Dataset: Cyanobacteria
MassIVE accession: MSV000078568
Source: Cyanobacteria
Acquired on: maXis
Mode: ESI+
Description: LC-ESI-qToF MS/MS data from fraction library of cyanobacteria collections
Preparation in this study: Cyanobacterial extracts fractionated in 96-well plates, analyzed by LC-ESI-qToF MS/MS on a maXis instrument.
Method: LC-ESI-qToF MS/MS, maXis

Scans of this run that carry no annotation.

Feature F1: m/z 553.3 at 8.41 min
	256.0 | 7%
	288.9 | 7%
	411.6 | 6%
	430.9 | 7%
	486.8 | 7%
	518.3 | 7%
	536.5 | 6%
	537.7 | 7%
	551.3 | 11%
	553.3 | 100%

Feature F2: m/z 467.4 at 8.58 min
	260.3 | 12%
	262.9 | 14%
	264.3 | 9%
	287.6 | 11%
	409.8 | 9%
	421.3 | 9%
	430.7 | 9%
	467.3 | 10%
	467.4 | 100%
	467.5 | 13%

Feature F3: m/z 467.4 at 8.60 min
	159.4 | 6%
	227.0 | 10%
	262.8 | 7%
	280.6 | 7%
	339.7 | 6%
	379.8 | 6%
	421.5 | 6%
	467.3 | 7%
	467.4 | 100%
	467.5 | 11%

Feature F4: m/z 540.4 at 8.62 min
	188.6 | 11%
	263.1 | 15%
	413.3 | 12%
	442.3 | 11%
	496.8 | 11%
	498.5 | 14%
	507.5 | 18%
	519.0 | 19%
	519.5 | 12%
	540.4 | 100%

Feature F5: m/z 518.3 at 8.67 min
	227.0 | 11%
	232.1 | 7%
	291.1 | 7%
	395.2 | 9%
	498.5 | 12%
	507.5 | 11%
	515.4 | 24%
	516.2 | 8%
	516.4 | 19%
	518.3 | 100%

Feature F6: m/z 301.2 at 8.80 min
	74.6 | 9%
	145.1 | 9%
	173.4 | 7%
	230.0 | 8%
	240.2 | 7%
	257.2 | 13%
	258.3 | 13%
	259.0 | 8%
	299.4 | 8%
	301.2 | 100%

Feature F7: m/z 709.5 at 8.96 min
	415.2 | 7%
	427.9 | 8%
	465.8 | 7%
	479.2 | 8%
	516.9 | 8%
	535.4 | 8%
	629.4 | 8%
	658.2 | 8%
	705.8 | 8%
	709.5 | 100%

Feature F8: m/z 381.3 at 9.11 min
	240.2 | 4%
	258.6 | 4%
	263.1 | 5%
	286.8 | 4%
	294.9 | 4%
	295.2 | 4%
	314.8 | 4%
	353.9 | 4%
	378.8 | 4%
	381.3 | 100%

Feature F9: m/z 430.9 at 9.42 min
	159.0 | 16%
	227.0 | 100%
	228.1 | 8%
	320.9 | 8%
	363.9 | 10%
	410.3 | 8%
	429.2 | 11%
	429.3 | 11%
	429.3 | 10%
	431.3 | 8%

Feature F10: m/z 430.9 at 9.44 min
	155.1 | 6%
	227.0 | 100%
	303.1 | 7%
	353.7 | 7%
	428.2 | 6%
	428.4 | 9%
	429.2 | 7%
	429.3 | 11%
	429.3 | 8%
	431.3 | 10%

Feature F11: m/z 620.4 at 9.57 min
	177.1 | 11%
	196.7 | 9%
	227.0 | 20%
	520.3 | 11%
	548.8 | 10%
	558.5 | 10%
	617.4 | 21%
	617.9 | 18%
	618.4 | 15%
	620.4 | 100%

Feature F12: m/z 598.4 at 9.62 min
	159.0 | 8%
	227.0 | 8%
	254.1 | 9%
	319.9 | 8%
	430.9 | 8%
	582.9 | 8%
	595.4 | 9%
	596.4 | 9%
	598.4 | 100%
	598.5 | 9%

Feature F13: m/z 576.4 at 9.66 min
	227.0 | 8%
	254.1 | 4%
	315.2 | 4%
	439.3 | 4%
	439.8 | 4%
	442.9 | 6%
	540.4 | 4%
	553.7 | 4%
	573.9 | 5%
	576.4 | 100%

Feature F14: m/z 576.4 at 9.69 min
	159.0 | 6%
	226.9 | 5%
	276.7 | 4%
	442.9 | 8%
	573.4 | 6%
	573.4 | 8%
	573.9 | 10%
	574.4 | 6%
	574.4 | 5%
	576.4 | 100%

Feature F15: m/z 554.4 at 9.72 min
	141.0 | 4%
	229.2 | 4%
	308.9 | 4%
	543.4 | 5%
	543.9 | 5%
	551.6 | 4%
	552.0 | 4%
	552.4 | 5%
	554.3 | 4%
	554.4 | 100%

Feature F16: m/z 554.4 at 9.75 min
	133.1 | 3%
	177.1 | 5%
	417.2 | 3%
	489.3 | 3%
	529.0 | 3%
	542.9 | 3%
	543.9 | 7%
	551.6 | 5%
	552.4 | 7%
	554.4 | 100%

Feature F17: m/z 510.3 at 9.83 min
	226.9 | 3%
	306.9 | 5%
	373.2 | 3%
	397.2 | 3%
	499.4 | 4%
	499.9 | 3%
	508.4 | 4%
	508.6 | 15%
	510.3 | 100%
	510.6 | 9%

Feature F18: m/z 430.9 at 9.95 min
	127.7 | 5%
	159.0 | 25%
	168.7 | 5%
	193.8 | 6%
	223.6 | 5%
	227.0 | 100%
	243.2 | 5%
	417.8 | 5%
	428.2 | 5%
	428.7 | 5%

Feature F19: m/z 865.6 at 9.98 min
	77.7 | 9%
	184.9 | 9%
	226.9 | 23%
	399.9 | 12%
	421.2 | 9%
	436.2 | 9%
	455.0 | 10%
	767.4 | 12%
	798.0 | 9%
	865.6 | 100%

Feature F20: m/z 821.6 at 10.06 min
	219.1 | 9%
	226.9 | 10%
	366.8 | 9%
	459.8 | 12%
	466.5 | 9%
	619.8 | 9%
	723.4 | 10%
	786.5 | 9%
	818.7 | 9%
	821.6 | 100%

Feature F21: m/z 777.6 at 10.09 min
	392.2 | 10%
	413.3 | 10%
	437.2 | 10%
	475.8 | 10%
	498.9 | 11%
	504.9 | 10%
	508.2 | 10%
	578.8 | 10%
	777.4 | 13%
	777.6 | 100%

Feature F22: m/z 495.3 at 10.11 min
	159.0 | 8%
	227.0 | 12%
	303.6 | 5%
	362.9 | 8%
	413.3 | 8%
	414.3 | 7%
	430.3 | 5%
	493.4 | 6%
	495.3 | 100%
	495.6 | 11%

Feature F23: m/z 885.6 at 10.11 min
	226.9 | 4%
	413.3 | 32%
	414.3 | 10%
	494.6 | 13%
	495.3 | 100%
	495.6 | 4%
	496.3 | 26%
	497.3 | 7%
	498.9 | 7%
	885.6 | 5%

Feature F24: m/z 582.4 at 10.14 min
	138.1 | 8%
	227.0 | 13%
	248.1 | 8%
	273.2 | 9%
	378.9 | 7%
	443.4 | 7%
	500.3 | 7%
	547.8 | 7%
	582.4 | 100%
	582.6 | 7%

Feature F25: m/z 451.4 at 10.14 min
	189.0 | 9%
	227.0 | 5%
	301.1 | 5%
	336.8 | 5%
	368.1 | 5%
	413.3 | 100%
	414.3 | 31%
	414.3 | 5%
	451.0 | 5%
	451.4 | 68%

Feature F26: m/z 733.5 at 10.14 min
	159.0 | 11%
	195.0 | 9%
	221.0 | 9%
	226.9 | 14%
	337.2 | 8%
	555.8 | 8%
	676.8 | 9%
	733.4 | 8%
	733.4 | 14%
	733.5 | 100%

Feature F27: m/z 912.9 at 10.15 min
	227.0 | 7%
	242.9 | 7%
	279.6 | 6%
	413.3 | 12%
	414.3 | 9%
	522.6 | 100%
	523.6 | 25%
	524.6 | 8%
	814.0 | 6%
	909.7 | 10%

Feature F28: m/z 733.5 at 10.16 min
	89.0 | 8%
	159.0 | 10%
	413.2 | 8%
	413.3 | 12%
	416.9 | 8%
	430.9 | 17%
	522.6 | 9%
	619.9 | 8%
	733.5 | 100%
	733.6 | 12%

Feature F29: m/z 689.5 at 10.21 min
	222.5 | 7%
	226.9 | 12%
	256.9 | 7%
	321.2 | 6%
	449.3 | 7%
	492.2 | 6%
	545.4 | 9%
	597.4 | 7%
	689.4 | 7%
	689.5 | 100%

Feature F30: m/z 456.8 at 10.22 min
	127.0 | 9%
	184.8 | 11%
	202.7 | 10%
	226.9 | 9%
	238.9 | 10%
	303.9 | 9%
	408.8 | 9%
	413.3 | 100%
	414.3 | 37%
	454.2 | 10%

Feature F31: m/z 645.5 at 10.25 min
	159.0 | 4%
	205.2 | 5%
	227.0 | 7%
	263.1 | 4%
	362.9 | 5%
	443.9 | 4%
	517.9 | 5%
	641.5 | 5%
	643.4 | 5%
	645.5 | 100%

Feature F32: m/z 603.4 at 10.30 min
	220.2 | 8%
	226.9 | 7%
	243.9 | 7%
	262.2 | 7%
	362.9 | 7%
	600.4 | 7%
	601.5 | 100%
	601.5 | 11%
	603.4 | 12%
	603.5 | 15%

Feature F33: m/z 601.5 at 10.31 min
	159.0 | 9%
	185.1 | 7%
	226.9 | 19%
	362.9 | 14%
	430.9 | 12%
	566.9 | 10%
	599.5 | 7%
	599.5 | 8%
	601.1 | 7%
	601.5 | 100%

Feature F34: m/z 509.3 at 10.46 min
	142.1 | 18%
	262.9 | 19%
	306.9 | 29%
	420.1 | 16%
	436.0 | 18%
	451.8 | 16%
	467.3 | 26%
	507.3 | 20%
	509.3 | 100%
	509.6 | 43%

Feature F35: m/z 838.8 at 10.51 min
	159.3 | 12%
	160.0 | 11%
	227.0 | 100%
	294.9 | 10%
	362.9 | 24%
	430.9 | 21%
	431.9 | 13%
	498.9 | 19%
	566.9 | 23%
	702.9 | 25%

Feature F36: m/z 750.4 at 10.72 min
	227.0 | 3%
	693.3 | 3%
	709.4 | 100%
	710.4 | 39%
	711.4 | 44%
	712.4 | 23%
	713.4 | 3%
	747.8 | 3%
	750.4 | 4%
	750.5 | 2%

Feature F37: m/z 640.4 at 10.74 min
	200.9 | 10%
	362.9 | 11%
	474.3 | 12%
	507.1 | 17%
	554.8 | 10%
	608.9 | 11%
	625.9 | 11%
	636.5 | 11%
	640.4 | 100%
	640.8 | 10%

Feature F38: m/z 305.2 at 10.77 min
	91.5 | 9%
	109.1 | 10%
	140.0 | 9%
	207.1 | 11%
	244.9 | 10%
	303.1 | 17%
	303.2 | 9%
	305.1 | 11%
	305.2 | 100%
	305.2 | 16%

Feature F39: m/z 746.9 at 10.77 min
	227.0 | 4%
	242.9 | 3%
	320.9 | 3%
	362.9 | 3%
	693.4 | 6%
	708.9 | 3%
	709.4 | 100%
	710.4 | 32%
	711.4 | 24%
	746.9 | 4%

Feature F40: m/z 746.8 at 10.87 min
	653.3 | 3%
	693.4 | 4%
	709.4 | 100%
	709.5 | 2%
	710.4 | 31%
	711.4 | 13%
	746.8 | 4%

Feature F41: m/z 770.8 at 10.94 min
	159.0 | 40%
	227.0 | 100%
	362.9 | 21%
	430.9 | 45%
	473.1 | 22%
	498.9 | 73%
	566.9 | 25%
	634.9 | 21%
	702.9 | 21%
	770.6 | 23%

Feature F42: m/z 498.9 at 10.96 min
	159.0 | 30%
	184.9 | 10%
	227.0 | 100%
	228.0 | 8%
	228.9 | 8%
	362.9 | 26%
	430.9 | 8%
	495.6 | 19%
	496.6 | 12%
	499.3 | 13%

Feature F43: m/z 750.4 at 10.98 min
	693.3 | 3%
	709.4 | 100%
	710.4 | 51%
	711.4 | 49%
	712.4 | 19%
	713.4 | 4%

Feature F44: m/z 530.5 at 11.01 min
	139.1 | 9%
	145.0 | 9%
	155.7 | 9%
	159.0 | 11%
	227.0 | 28%
	437.1 | 10%
	520.8 | 11%
	528.6 | 17%
	530.4 | 9%
	530.5 | 100%

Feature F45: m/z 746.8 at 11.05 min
	693.3 | 6%
	709.4 | 100%
	710.4 | 36%
	711.4 | 14%
	746.8 | 2%

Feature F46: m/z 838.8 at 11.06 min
	227.0 | 100%
	294.9 | 27%
	362.9 | 47%
	430.9 | 44%
	498.9 | 31%
	566.9 | 79%
	567.9 | 19%
	634.9 | 36%
	702.9 | 53%
	770.9 | 18%

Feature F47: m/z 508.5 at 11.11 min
	151.1 | 3%
	256.3 | 11%
	257.3 | 5%
	284.3 | 8%
	285.3 | 5%
	298.3 | 3%
	306.9 | 5%
	329.9 | 3%
	373.5 | 3%
	508.5 | 100%

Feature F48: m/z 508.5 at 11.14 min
	226.9 | 3%
	256.3 | 3%
	284.3 | 2%
	439.1 | 2%
	493.0 | 2%
	505.1 | 2%
	506.5 | 2%
	506.6 | 2%
	508.3 | 2%
	508.5 | 100%

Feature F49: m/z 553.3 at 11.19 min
	159.0 | 5%
	441.2 | 5%
	497.3 | 100%
	498.3 | 39%
	499.3 | 9%
	508.5 | 10%
	550.6 | 5%
	551.6 | 5%
	551.6 | 4%
	553.4 | 6%

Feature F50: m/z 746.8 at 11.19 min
	693.3 | 5%
	709.4 | 100%
	710.4 | 38%
	711.4 | 15%
	746.8 | 3%

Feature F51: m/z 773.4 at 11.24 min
	159.0 | 38%
	227.0 | 100%
	294.9 | 17%
	362.9 | 40%
	417.0 | 20%
	430.9 | 51%
	498.9 | 21%
	566.9 | 34%
	770.6 | 18%
	773.4 | 22%

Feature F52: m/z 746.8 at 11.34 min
	362.9 | 4%
	653.3 | 3%
	693.3 | 7%
	694.4 | 4%
	709.4 | 100%
	709.5 | 3%
	710.4 | 33%
	711.4 | 20%
	744.5 | 4%
	746.8 | 7%

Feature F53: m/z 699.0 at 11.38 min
	46.7 | 12%
	227.0 | 100%
	294.9 | 20%
	362.9 | 28%
	420.8 | 14%
	430.9 | 35%
	566.9 | 22%
	634.9 | 13%
	696.5 | 14%
	699.0 | 22%

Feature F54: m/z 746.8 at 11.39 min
	227.0 | 7%
	235.1 | 5%
	309.1 | 4%
	468.3 | 4%
	472.8 | 3%
	693.3 | 10%
	709.4 | 100%
	710.4 | 39%
	711.4 | 18%
	746.8 | 11%

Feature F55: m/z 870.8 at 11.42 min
	159.0 | 19%
	227.0 | 100%
	354.8 | 13%
	362.9 | 14%
	430.9 | 25%
	434.9 | 14%
	566.9 | 15%
	634.9 | 16%
	702.9 | 17%
	867.6 | 12%

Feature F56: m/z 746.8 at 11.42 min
	59.0 | 4%
	693.3 | 6%
	694.4 | 9%
	709.3 | 5%
	709.4 | 100%
	710.4 | 32%
	711.4 | 13%
	743.7 | 5%
	744.8 | 5%
	746.8 | 14%

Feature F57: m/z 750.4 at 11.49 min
	320.9 | 6%
	471.2 | 4%
	693.4 | 7%
	694.3 | 7%
	709.4 | 100%
	710.4 | 48%
	711.4 | 45%
	712.4 | 30%
	746.8 | 16%
	748.9 | 7%

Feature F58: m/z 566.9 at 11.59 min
	159.0 | 55%
	227.0 | 100%
	294.9 | 58%
	362.9 | 88%
	363.9 | 11%
	430.9 | 68%
	431.9 | 11%
	498.9 | 11%
	566.6 | 13%
	566.6 | 18%

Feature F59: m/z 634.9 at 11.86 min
	159.0 | 28%
	227.0 | 75%
	228.0 | 9%
	362.9 | 100%
	430.9 | 72%
	431.9 | 11%
	498.9 | 15%
	566.9 | 11%
	631.4 | 8%
	632.6 | 8%

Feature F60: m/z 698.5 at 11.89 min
	159.0 | 24%
	227.0 | 100%
	252.0 | 11%
	362.9 | 13%
	430.9 | 63%
	498.9 | 25%
	566.9 | 36%
	634.9 | 14%
	696.5 | 13%
	698.5 | 31%
